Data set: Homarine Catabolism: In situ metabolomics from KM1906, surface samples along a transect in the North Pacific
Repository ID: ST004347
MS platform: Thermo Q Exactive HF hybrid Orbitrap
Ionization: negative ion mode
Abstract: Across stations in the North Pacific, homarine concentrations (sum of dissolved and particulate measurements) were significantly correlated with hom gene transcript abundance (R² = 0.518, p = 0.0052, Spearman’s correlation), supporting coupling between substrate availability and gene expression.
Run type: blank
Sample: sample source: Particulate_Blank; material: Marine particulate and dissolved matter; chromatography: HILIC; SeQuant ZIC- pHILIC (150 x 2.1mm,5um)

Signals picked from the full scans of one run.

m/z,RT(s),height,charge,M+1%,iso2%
208.948,670,5.1e4,-,-,-
221.943,670,4.9e4,-,-,-
212.240,671,1.2e5,-,-,-
193.973,671,1.2e5,-,-,-
255.923,671,8.5e4,-,-,-
242.933,671,5.7e4,-,-,-
187.958,671,4.7e4,-,-,-
72.992,671,4.2e4,-,-,-
94.931,671,3.8e4,-,-,-
221.937,671,3.4e4,-,-,-
191.975,672,3.7e5,-,-,-
156.000,672,3.5e5,-,-,-
61.017,672,2.8e5,-,-,-
211.912,672,2.5e5,-,-,-
270.066,672,1.3e5,-,-,-
157.997,672,1.1e5,-,-,-
274.945,672,8.3e4,-,-,-
311.897,672,7.4e4,-,-,-
207.948,672,7.1e4,-,-,-
230.967,672,6.9e4,-,-,-
114.973,672,6.6e4,-,-,-
312.397,672,6.5e4,-,-,-
346.893,672,5.7e4,-,-,-
152.866,672,4.2e4,-,-,-
192.972,673,3.8e5,-,-,-
116.927,673,2.8e5,-,-,-
220.944,673,9.4e4,-,-,-
256.424,673,8.0e4,-,-,-
194.970,673,7.7e4,-,-,-
257.947,673,6.9e4,-,-,-
230.955,673,6.3e4,-,-,-
206.952,673,6.0e4,-,-,-
146.071,673,5.5e4,-,-,-
129.018,674,1.0e5,-,-,-
220.938,674,6.1e4,-,-,-
141.965,674,5.8e4,-,-,-
117.928,674,5.2e4,-,-,-
91.029,676,3.0e5,-,-,-
145.051,676,2.8e5,-,-,-
83.024,676,2.7e5,-,-,-
